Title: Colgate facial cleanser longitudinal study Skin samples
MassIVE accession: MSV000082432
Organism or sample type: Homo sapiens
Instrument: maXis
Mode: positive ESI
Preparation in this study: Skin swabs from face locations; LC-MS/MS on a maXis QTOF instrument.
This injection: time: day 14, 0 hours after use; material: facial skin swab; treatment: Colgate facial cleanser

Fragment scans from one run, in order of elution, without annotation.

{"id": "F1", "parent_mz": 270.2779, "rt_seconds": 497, "mz": [270.278,270.319,269.253], "y": [100,11,10]}

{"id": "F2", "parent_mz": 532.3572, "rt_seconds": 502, "mz": [532.365,89.062,133.087,377.216,97.102,521.362,421.246,284.195,529.885,530.369,327.203,333.193,254.299,303.198,395.229,144.080,238.220,117.088,184.079,253.087,98.109,180.085,228.228,253.280,265.164,199.170,225.062,526.293], "y": [100,17,10,9,9,9,7,7,6,6,6,6,6,6,5,5,5,5,5,5,5,5,5,5,5,4,4,4]}

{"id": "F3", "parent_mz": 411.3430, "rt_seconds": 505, "mz": [411.341,301.142,394.402,147.117,205.166,395.347,408.323,109.103,200.153,240.229,159.115,302.145,409.328,189.009,409.117,333.213,376.135,175.114,303.068,409.159,300.769,193.967], "y": [100,3,3,2,2,1,1,1,1,1,1,1,1,1,1,1,1,1,1,1,1,1]}

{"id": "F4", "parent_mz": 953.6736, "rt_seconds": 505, "mz": [953.665,865.616,866.617,949.723,950.563,893.484,222.091,283.266,403.237,489.338,891.426,284.274,125.096,476.296,822.568,304.066,413.340,836.275,127.114,177.106,161.126,309.137,551.284,951.716,122.084,281.111,327.242,355.976], "y": [100,7,5,3,3,3,2,2,2,2,2,2,2,2,2,2,2,2,2,2,2,2,2,2,2,2,2,2]}

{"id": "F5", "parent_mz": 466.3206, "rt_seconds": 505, "mz": [466.320,177.112,133.091,125.134,155.109,175.108,329.688,239.148,117.088,111.042,459.319,167.102,244.152,254.136,159.116,405.316,205.113,357.344,89.056,209.113,375.191,253.282,451.397,464.368,209.139,329.192,415.253,327.213], "y": [100,28,14,9,8,8,8,6,6,6,6,6,6,5,5,5,5,5,5,5,5,5,4,4,4,4,4,4]}

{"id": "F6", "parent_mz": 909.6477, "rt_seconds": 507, "mz": [909.648,822.597,167.137,661.465,403.083,227.131,292.220,670.487,906.692,367.230,398.170,487.314,363.188,495.313,907.572,417.236,232.197,306.216,865.597,472.355,664.581,255.140,269.134,789.513,748.514,307.260,517.389,579.976], "y": [100,4,2,2,2,2,2,2,2,2,2,2,2,1,1,1,1,1,1,1,1,1,1,1,1,1,1,1]}

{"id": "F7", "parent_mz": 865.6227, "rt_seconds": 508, "mz": [865.622,283.267,142.089,117.088,395.205,863.566,427.285,111.112,395.155,378.942,862.666,782.860,479.347,536.327,415.256,392.262,861.629,378.222,862.546,269.222,477.346,630.426,204.217,755.615,593.561,413.261,495.307,777.586], "y": [100,3,2,2,2,2,2,2,2,2,2,2,2,1,1,1,1,1,1,1,1,1,1,1,1,1,1,1]}

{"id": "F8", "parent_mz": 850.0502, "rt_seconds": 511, "mz": [808.005,850.043,675.996,809.017,847.578,655.966,248.917,317.933,174.138,275.016,284.294,297.940,693.980,315.938,543.958,327.180,175.135,333.193], "y": [100,19,16,11,8,7,6,6,5,5,5,4,4,4,4,4,4,4]}

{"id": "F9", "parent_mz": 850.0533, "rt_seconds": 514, "mz": [807.998,850.051,809.010,675.990,543.956,320.914,563.968,847.610,471.965,228.906,655.983,299.926,276.971,317.935,229.109,267.952,677.000,405.279,337.209,319.222,386.990,239.099,341.913,307.972,327.978,246.910,283.264,227.933], "y": [100,47,25,20,13,8,8,8,7,7,7,7,7,7,6,6,6,5,5,5,5,5,4,4,4,4,4,4]}

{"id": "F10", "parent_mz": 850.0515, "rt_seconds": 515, "mz": [808.003,850.050,675.980,809.017,319.938,583.968,227.928,257.942,523.954,245.944,584.960], "y": [100,43,21,15,12,6,5,4,4,4,4]}

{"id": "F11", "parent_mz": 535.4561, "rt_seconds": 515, "mz": [533.374,535.449,283.177,282.279,177.114,89.061,284.182,297.306,133.085,299.309,183.212,272.268,111.084,117.096,281.294,308.298,296.254,385.357,363.174,283.277,239.155,127.146,239.169,247.174,209.194,178.163,265.161,254.246], "y": [100,91,62,51,31,29,27,23,20,18,17,16,15,15,15,14,12,12,12,11,10,9,9,9,9,8,8,8]}

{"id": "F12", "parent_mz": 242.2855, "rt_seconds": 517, "mz": [242.289,226.175], "y": [100,17]}

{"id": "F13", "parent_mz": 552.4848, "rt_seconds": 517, "mz": [535.462,552.488,263.241,280.267,133.089,536.459,534.487,491.425,253.223,299.256,266.246,283.153,151.115,153.021,261.180,293.214,165.085,104.069,209.110,315.299,221.148,278.182,270.183,385.367,314.266,483.692,355.202,550.619], "y": [100,96,76,68,48,40,36,32,27,25,21,20,20,20,20,20,19,19,18,18,18,18,17,17,17,16,16,16]}

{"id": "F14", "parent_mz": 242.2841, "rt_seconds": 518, "mz": [242.286,171.103,209.179], "y": [100,13,2]}

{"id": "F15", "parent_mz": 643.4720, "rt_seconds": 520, "mz": [643.471,117.094,640.483,397.305,227.147,641.330,191.143,227.202,153.098,193.125,247.161,119.083,338.166,357.223,487.340,85.101,141.162,242.280,229.111,547.421,261.167,352.096,339.207,393.358,609.442,477.366,359.178,470.349], "y": [100,27,14,13,13,13,12,12,12,11,11,11,11,10,10,10,9,9,9,9,8,8,8,8,7,7,7,7]}

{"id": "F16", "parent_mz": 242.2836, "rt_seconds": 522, "mz": [242.283,215.226], "y": [100,16]}

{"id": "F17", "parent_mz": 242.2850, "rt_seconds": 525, "mz": [242.285,100.119], "y": [100,13]}

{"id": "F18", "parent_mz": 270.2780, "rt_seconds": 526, "mz": [270.277,234.189], "y": [100,9]}

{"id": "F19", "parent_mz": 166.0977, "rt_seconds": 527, "mz": [166.096,97.899], "y": [100,5]}

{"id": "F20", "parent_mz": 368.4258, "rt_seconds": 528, "mz": [368.427,191.098,366.127,201.967,271.892,355.065,366.369,281.140,282.306,187.131,209.071,161.137,276.207,147.066,109.098,86.061,235.130], "y": [100,10,9,9,8,8,8,7,7,7,6,6,5,5,4,4,4]}

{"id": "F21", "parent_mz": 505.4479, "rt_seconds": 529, "mz": [255.268,313.313,505.455,171.144,117.091,503.277,141.157,503.373,175.131,143.108,371.355,251.181,270.155,127.150,197.234,193.148,293.228,233.180,256.290,321.241,149.090,207.117,405.378,461.032,99.109,255.219,357.209,172.142], "y": [100,91,73,55,49,48,22,22,21,18,18,16,16,16,15,15,15,14,14,14,13,12,12,12,12,11,11,10]}

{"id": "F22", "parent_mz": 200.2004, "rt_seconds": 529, "mz": [200.202,200.092,200.239,200.119], "y": [100,13,13,8]}

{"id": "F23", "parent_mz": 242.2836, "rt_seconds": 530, "mz": [242.286,167.067,125.060], "y": [100,18,16]}

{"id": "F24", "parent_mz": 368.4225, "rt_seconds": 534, "mz": [368.424,347.031,117.090,325.115,234.012,293.196,256.259,366.364,309.135,156.074,316.238,279.151,366.422,200.197,228.165], "y": [100,9,8,7,7,7,6,6,6,5,4,3,3,2,2]}

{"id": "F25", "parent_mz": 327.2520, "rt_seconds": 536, "mz": [327.254,127.107,325.267,97.098,283.157,251.165,308.230,267.274,249.192], "y": [100,15,15,12,12,10,10,9,9]}

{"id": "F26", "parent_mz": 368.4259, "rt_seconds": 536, "mz": [366.371,141.132,149.134,366.320,137.093,157.100,365.874,351.343,268.268,310.128,327.206], "y": [100,33,32,29,28,28,20,20,18,18,10]}

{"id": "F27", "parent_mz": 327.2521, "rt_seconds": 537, "mz": [327.256,292.110,127.109,217.124,325.154,263.883,172.043], "y": [100,23,22,14,13,12,5]}

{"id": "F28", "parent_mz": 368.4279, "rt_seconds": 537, "mz": [368.426,366.377,349.342,158.101,233.170,322.291,249.109,109.104,272.058,198.134,215.175,151.147,361.224,237.109,366.140,240.089,355.071,349.201,325.329,224.200,333.107,249.846], "y": [100,53,18,17,16,15,13,12,12,12,11,10,10,9,9,8,7,7,6,6,5,4]}

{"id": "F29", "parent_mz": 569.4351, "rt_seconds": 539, "mz": [569.435,553.506,137.100,485.467,264.264,282.277,486.472,202.898,189.126,285.287,121.108,421.291,511.448,259.211,567.229,203.120,113.093,366.261,252.264,552.483,389.260,317.165,531.547,566.586,429.301,199.175,498.185,549.426], "y": [100,19,13,13,13,13,11,11,10,10,10,9,9,9,9,9,9,9,8,8,8,8,8,8,8,7,7,7]}

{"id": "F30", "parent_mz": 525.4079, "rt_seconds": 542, "mz": [525.412,508.471,236.235,509.474,282.281,264.265,478.465,254.247,224.250,491.460,211.141,262.047,237.217,192.114,124.085,237.290,270.226,310.250,237.247,523.495,299.271,334.212,286.280,490.466,99.042,158.915,285.113,523.590], "y": [100,85,43,35,26,23,18,17,14,14,14,13,12,12,12,11,11,11,11,11,10,9,9,9,9,9,9,8]}

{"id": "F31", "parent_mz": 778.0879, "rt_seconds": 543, "mz": [693.988,778.098,736.036,449.965,227.201,297.928,561.966,694.997,317.944,429.954,243.942,117.088,203.124,737.017,434.968,296.682,357.956,469.990,480.004,258.161,507.228,536.316,541.975,760.411,87.044,275.215,367.932,246.917], "y": [100,39,38,29,27,24,24,23,17,17,13,13,12,12,11,11,11,10,10,10,9,9,9,9,9,8,8,7]}

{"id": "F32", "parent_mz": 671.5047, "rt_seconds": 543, "mz": [671.509,569.401,265.061,357.061,241.146,644.070,157.125,355.068,592.537,161.094,295.240,133.067,508.425,375.172,576.524,301.069,117.092,227.129,505.379,321.248,481.327,118.095,669.340,311.099,341.263,360.296,285.158,437.367], "y": [100,6,5,5,5,4,3,3,3,3,3,3,3,3,3,3,3,3,3,3,3,3,3,2,2,2,2,2]}

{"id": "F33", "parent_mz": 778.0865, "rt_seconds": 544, "mz": [693.988,778.085,736.035,695.002,561.967,203.132,737.060,243.942,297.930,87.047,236.962,261.166,429.948,449.961,581.992,99.079,234.967,541.958,317.942,171.144,245.935,371.243,481.359,495.378,363.773,391.124,357.079,581.943], "y": [100,40,34,20,14,11,11,10,10,8,8,8,8,8,7,7,7,7,6,6,6,6,5,5,5,5,5,5]}

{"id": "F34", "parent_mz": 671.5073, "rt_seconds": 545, "mz": [671.505,293.223,175.133,272.264,532.233,654.463,176.133,432.089,266.246,653.389,124.087,298.275,431.077,650.513,349.256,430.085,669.524,263.913,668.963,108.080,668.483,668.573,439.364,530.404,249.146,292.216,204.148,669.768], "y": [100,7,6,5,5,5,4,4,4,4,4,4,4,4,4,3,3,3,3,3,3,3,3,3,3,3,3,2]}

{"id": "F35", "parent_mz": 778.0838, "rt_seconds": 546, "mz": [694.002,778.077,736.031,694.996,87.044,469.969,541.958,737.026,269.249,118.128,205.137,316.265,228.913,579.976,561.976,445.110,203.182,609.462,203.145,552.320,347.258,317.942,281.045,289.966,387.995,244.930,299.297,429.955], "y": [100,35,26,23,12,12,11,11,10,9,9,9,9,8,8,8,8,8,8,8,7,7,7,7,7,7,7,7]}

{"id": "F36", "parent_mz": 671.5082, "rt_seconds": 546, "mz": [671.500,409.341,429.085,135.084,255.159,310.198,89.061,489.315,160.118,299.156,432.090,233.183,327.260,251.051,312.176,447.118,643.480,115.077,117.090,343.025,307.297,295.232,318.313,634.603,430.079,270.862,357.225,593.482], "y": [100,8,8,7,7,7,7,6,6,6,6,5,5,5,5,5,5,5,5,5,5,5,4,4,4,4,4,4]}

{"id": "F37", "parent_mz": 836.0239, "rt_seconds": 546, "mz": [117.091,175.135,807.983,233.174,302.215,227.199,173.121,217.187,99.081,675.984,331.231,209.151,191.164,290.205,429.282,833.646,109.103,833.563,283.265,794.553,235.978,735.483,430.284,503.325,343.271,367.270,408.311,505.333], "y": [100,89,70,42,34,28,27,27,27,27,26,22,21,21,20,19,19,19,18,18,18,18,17,17,17,16,16,16]}

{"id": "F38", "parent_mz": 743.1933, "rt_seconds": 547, "mz": [299.063,503.108,429.087,300.068,359.028,301.062,360.036,355.073,281.045,415.051,326.957,504.100,240.093,430.085,505.110,285.012,267.000,506.114,431.091,282.055,167.061,415.024,157.124,344.977,416.054,175.126,221.089,226.052], "y": [100,52,47,45,35,23,21,20,13,12,11,11,11,10,10,10,10,9,8,8,8,8,8,8,8,7,7,7]}

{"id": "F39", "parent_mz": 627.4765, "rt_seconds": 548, "mz": [627.485,233.175,175.135,133.084,117.089,347.245,471.380,487.300,297.284,199.129,611.389,565.306,440.409,116.077,453.303,609.479,183.104,163.146,173.135,606.474,159.135,173.150,255.222,437.380,537.301,548.903,607.425,338.958], "y": [100,14,12,7,6,6,5,5,5,5,5,5,4,4,4,4,4,4,4,4,4,4,4,4,4,4,4,4]}

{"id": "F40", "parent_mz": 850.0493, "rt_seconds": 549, "mz": [808.001,850.047,809.003,675.976], "y": [100,47,12,10]}

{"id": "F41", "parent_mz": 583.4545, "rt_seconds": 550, "mz": [583.451,580.522,280.251,456.370,272.265,401.370,439.331,285.262,315.270,269.100,581.308,581.520,312.287,310.295,567.485,243.238,247.249,457.350,241.150,518.491,109.101,548.490,299.298,564.470,562.353,580.465,343.304,563.507], "y": [100,6,5,4,4,4,4,3,3,3,3,3,3,3,3,3,3,3,3,3,3,3,2,2,2,2,2,2]}

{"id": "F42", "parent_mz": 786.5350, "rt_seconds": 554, "mz": [663.453,124.089,439.211,495.261,551.327,664.468,607.388,117.085,552.326,784.640,123.091,786.544,327.072,383.144,608.399,421.240,126.065,783.637,279.251,285.214,663.391,218.177,506.335,609.395,503.290,125.083,405.276,665.090], "y": [100,69,21,20,19,17,17,14,13,11,10,9,9,8,7,7,6,6,6,6,6,5,5,5,5,5,4,4]}

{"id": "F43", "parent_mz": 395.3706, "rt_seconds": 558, "mz": [395.372,173.138,91.052,255.213,334.292,215.179,313.285,292.162,159.120,227.172,149.100,161.130,235.237,199.152,365.157,259.235,377.261,199.090,297.276], "y": [100,37,27,26,25,24,24,24,22,21,20,20,20,16,16,13,13,10,9]}

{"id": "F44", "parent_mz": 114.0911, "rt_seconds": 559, "mz": [114.091,102.942], "y": [100,4]}

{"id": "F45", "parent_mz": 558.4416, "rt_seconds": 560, "mz": [355.286,327.254,356.285,357.287,127.119,371.132,321.249,153.085,319.303,402.145,157.124,555.480,264.131], "y": [100,30,26,10,7,7,7,6,5,5,5,4,4]}

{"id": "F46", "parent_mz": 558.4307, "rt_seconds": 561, "mz": [355.286,327.248,356.281,234.120,149.122,537.520,127.109,515.004,178.123,91.054,155.140,556.411,542.426,369.284,515.285,415.237,411.359,515.330,555.475,539.422,321.242,495.459,537.367,328.248,370.060], "y": [100,28,15,13,12,12,12,11,10,10,9,9,8,8,8,8,7,7,7,7,7,6,5,5,4]}

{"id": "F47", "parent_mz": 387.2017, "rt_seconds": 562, "mz": [387.201,249.149,341.200,149.134,97.065,99.082,385.259,105.069,179.104,141.052,385.222,195.102,339.341], "y": [100,27,27,21,20,19,19,18,16,13,11,7,6]}

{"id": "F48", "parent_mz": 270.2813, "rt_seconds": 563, "mz": [270.279,251.210,171.099,167.070,211.133,195.136,253.211,125.060,141.091,107.085], "y": [100,11,8,7,6,6,5,5,5,5]}

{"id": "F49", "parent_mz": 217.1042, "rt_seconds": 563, "mz": [217.106,161.108,200.128,214.243], "y": [100,22,16,12]}

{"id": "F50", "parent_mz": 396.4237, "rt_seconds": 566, "mz": [172.169,119.082,171.102,175.145,151.101,266.215,338.336,176.148,199.142,262.259,133.099,271.143,380.376,199.080], "y": [100,97,96,93,89,80,73,62,56,54,46,46,45,39]}

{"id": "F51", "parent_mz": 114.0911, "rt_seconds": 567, "mz": [114.092,86.055], "y": [100,9]}
